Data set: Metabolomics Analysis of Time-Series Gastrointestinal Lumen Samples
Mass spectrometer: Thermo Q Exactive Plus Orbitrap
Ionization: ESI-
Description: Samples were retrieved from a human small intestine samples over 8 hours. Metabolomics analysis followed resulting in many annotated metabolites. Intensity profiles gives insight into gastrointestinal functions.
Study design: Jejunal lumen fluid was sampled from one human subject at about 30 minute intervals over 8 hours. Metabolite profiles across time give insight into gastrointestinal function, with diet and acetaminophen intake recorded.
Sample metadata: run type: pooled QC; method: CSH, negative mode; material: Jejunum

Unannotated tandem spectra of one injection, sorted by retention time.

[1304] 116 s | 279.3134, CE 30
          mz     I(rel) %
=========================
     279.232          100
     279.159            1
     279.323            1
     279.306            1
     279.176            1

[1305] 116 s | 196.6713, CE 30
          mz     I(rel) %
=========================
     196.900          100

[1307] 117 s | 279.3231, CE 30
          mz     I(rel) %
=========================
     279.232          100
     279.304            1
     279.140            1
     279.289            1
     279.157            1

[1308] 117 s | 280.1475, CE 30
          mz     I(rel) %
=========================
      70.057          100
      70.062           47

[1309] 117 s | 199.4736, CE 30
          mz     I(rel) %
=========================
     141.843          100

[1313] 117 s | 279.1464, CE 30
          mz     I(rel) %
=========================
     197.928          100

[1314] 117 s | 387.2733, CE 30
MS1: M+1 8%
          mz     I(rel) %
=========================
     304.207          100
      89.875           91
     334.742           88
     108.851           86
     109.859           78
      81.967           78
      99.118           77
     124.895           73

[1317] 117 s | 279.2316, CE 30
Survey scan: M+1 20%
          mz     I(rel) %
=========================
     279.232          100
     198.011            1

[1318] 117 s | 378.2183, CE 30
          mz     I(rel) %
=========================
     280.235          100
     279.231           34

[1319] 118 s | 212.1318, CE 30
          mz     I(rel) %
=========================
     148.111          100
     146.096           50
     141.000           31
      92.049           29
     136.042           26
     156.011           24

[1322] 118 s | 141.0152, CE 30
          mz     I(rel) %
=========================
     109.762          100
      96.512           89

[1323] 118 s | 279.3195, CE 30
          mz     I(rel) %
=========================
     279.232          100
     279.304            1
     279.141            1

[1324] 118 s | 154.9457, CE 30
          mz     I(rel) %
=========================
     154.946          100
      96.959            1
      72.991            1
     128.086            1

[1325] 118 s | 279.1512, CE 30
          mz     I(rel) %
=========================
     279.232          100
     279.158            1

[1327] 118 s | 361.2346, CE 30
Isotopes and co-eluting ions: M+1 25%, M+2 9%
          mz     I(rel) %
=========================
     279.232          100
     361.234           15

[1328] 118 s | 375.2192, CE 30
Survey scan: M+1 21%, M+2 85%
          mz     I(rel) %
=========================
     279.232          100

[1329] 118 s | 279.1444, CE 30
          mz     I(rel) %
=========================
     279.232          100
     279.158            1

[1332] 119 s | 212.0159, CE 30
          mz     I(rel) %
=========================
     148.112          100
     146.096           49
     141.000           34
      92.049           32
     136.042           25
     156.011           21
     134.026            5

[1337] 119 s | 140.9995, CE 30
          mz     I(rel) %
=========================
     115.649          100
     119.306           85
      74.368           83

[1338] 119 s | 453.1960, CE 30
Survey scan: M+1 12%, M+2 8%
          mz     I(rel) %
=========================
     172.956          100
     154.946           64
     279.232           21

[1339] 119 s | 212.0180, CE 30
          mz     I(rel) %
=========================
     148.111          100
     146.096           50
     141.000           36
      92.049           35
     156.011           27
     136.042           22
     134.027            6

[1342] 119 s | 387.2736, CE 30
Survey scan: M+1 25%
          mz     I(rel) %
=========================
     121.655          100
     262.274           94
     119.256           92
     188.787           80
     220.065           79

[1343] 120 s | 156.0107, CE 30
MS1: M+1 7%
          mz     I(rel) %
=========================
     156.011          100
      92.049           45
      78.972            2

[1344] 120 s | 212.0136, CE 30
          mz     I(rel) %
=========================
     148.111          100
     146.096           46
     141.000           35
      92.049           31
     136.042           23
     156.011           21

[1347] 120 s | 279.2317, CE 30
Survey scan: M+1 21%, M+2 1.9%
          mz     I(rel) %
=========================
     279.232          100
     279.161            1
     279.324            1

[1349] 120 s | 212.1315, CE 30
          mz     I(rel) %
=========================
     148.111          100
     146.096           50
     141.000           33
      92.049           31
     156.011           23
     136.042           23

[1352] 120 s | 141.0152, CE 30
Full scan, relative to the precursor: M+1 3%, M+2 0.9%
          mz     I(rel) %
=========================
     141.017          100
      70.559           83

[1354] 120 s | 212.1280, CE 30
          mz     I(rel) %
=========================
     148.111          100
     146.096           43
     141.000           32
      92.049           29
     136.042           23
     156.011           21
     134.027            4

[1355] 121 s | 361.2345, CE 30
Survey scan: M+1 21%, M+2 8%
          mz     I(rel) %
=========================
     279.232          100
     361.235           17

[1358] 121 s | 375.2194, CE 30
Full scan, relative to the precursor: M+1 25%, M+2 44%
          mz     I(rel) %
=========================
     279.232          100
     274.881           19
     314.872           18
     292.889            4

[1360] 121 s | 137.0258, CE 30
          mz     I(rel) %
=========================
      94.979          100
      76.968           34
      93.500            8
      71.457            7

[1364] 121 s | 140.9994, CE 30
          mz     I(rel) %
=========================
      80.813          100
     111.269           89

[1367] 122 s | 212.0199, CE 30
          mz     I(rel) %
=========================
     148.111          100
     146.096           52
     141.000           37
      92.049           34
     136.042           28
     156.011           24
     134.027            5

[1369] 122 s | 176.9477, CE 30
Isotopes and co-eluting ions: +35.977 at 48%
          mz     I(rel) %
=========================
     156.941          100
     176.948           18
      94.979           13
     158.937            9

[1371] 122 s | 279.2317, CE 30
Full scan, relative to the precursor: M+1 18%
          mz     I(rel) %
=========================
     279.232          100
     279.304            1
     279.141            1

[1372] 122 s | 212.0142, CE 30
          mz     I(rel) %
=========================
     148.111          100
     146.096           54
     141.000           35
      92.049           32
     136.042           25
     156.011           22
     212.015            6
     134.026            5

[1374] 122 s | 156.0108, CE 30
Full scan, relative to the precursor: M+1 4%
          mz     I(rel) %
=========================
     156.011          100
      92.049           45
      79.979            2

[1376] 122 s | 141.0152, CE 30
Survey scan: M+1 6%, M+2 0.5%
          mz     I(rel) %
=========================
     141.019          100
      99.604           52
     110.644           46

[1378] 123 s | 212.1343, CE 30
          mz     I(rel) %
=========================
     148.112          100
     146.096           47
     141.000           35
      92.049           32
     136.042           28
     156.011           23
     134.027            5

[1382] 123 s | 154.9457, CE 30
          mz     I(rel) %
=========================
     154.946          100
      72.991            1

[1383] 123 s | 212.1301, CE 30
          mz     I(rel) %
=========================
     148.111          100
     146.096           47
     141.000           33
      92.049           30
     136.042           23
     156.011           21
     134.026            6
      93.033            5

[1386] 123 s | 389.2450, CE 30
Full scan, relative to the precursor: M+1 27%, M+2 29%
          mz     I(rel) %
=========================
     198.210          100
      78.936           21
     200.488           21
      73.587           19

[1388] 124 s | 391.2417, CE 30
          mz     I(rel) %
=========================
     331.269          100
     201.228           37
      90.278           21
     185.730           18

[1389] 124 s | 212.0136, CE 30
          mz     I(rel) %
=========================
     148.111          100
     146.096           47
     141.000           34
      92.049           33
     136.042           28
     156.011           22
     212.010            6

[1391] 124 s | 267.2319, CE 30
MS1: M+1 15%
          mz     I(rel) %
=========================
     267.232          100
     267.302            1
     267.312            1

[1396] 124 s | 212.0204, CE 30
          mz     I(rel) %
=========================
     148.112          100
     146.096           51
     141.000           35
      92.049           33
     136.042           24
     156.011           21

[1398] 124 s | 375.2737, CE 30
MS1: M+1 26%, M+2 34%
          mz     I(rel) %
=========================
     279.232          100
     314.873           54
     274.880           37
     292.889           17
     236.776            8

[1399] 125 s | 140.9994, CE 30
          mz     I(rel) %
=========================
     125.711          100
      83.017           91
      73.332           86
     117.414           84

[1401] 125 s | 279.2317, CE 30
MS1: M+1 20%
          mz     I(rel) %
=========================
     279.232          100
     261.221            1

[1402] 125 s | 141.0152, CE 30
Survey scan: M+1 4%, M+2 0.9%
          mz     I(rel) %
=========================
      99.285          100
      93.809           91

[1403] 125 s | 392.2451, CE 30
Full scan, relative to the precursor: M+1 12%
          mz     I(rel) %
=========================
     345.681          100
     191.837          100
     113.737           91
     332.263           85
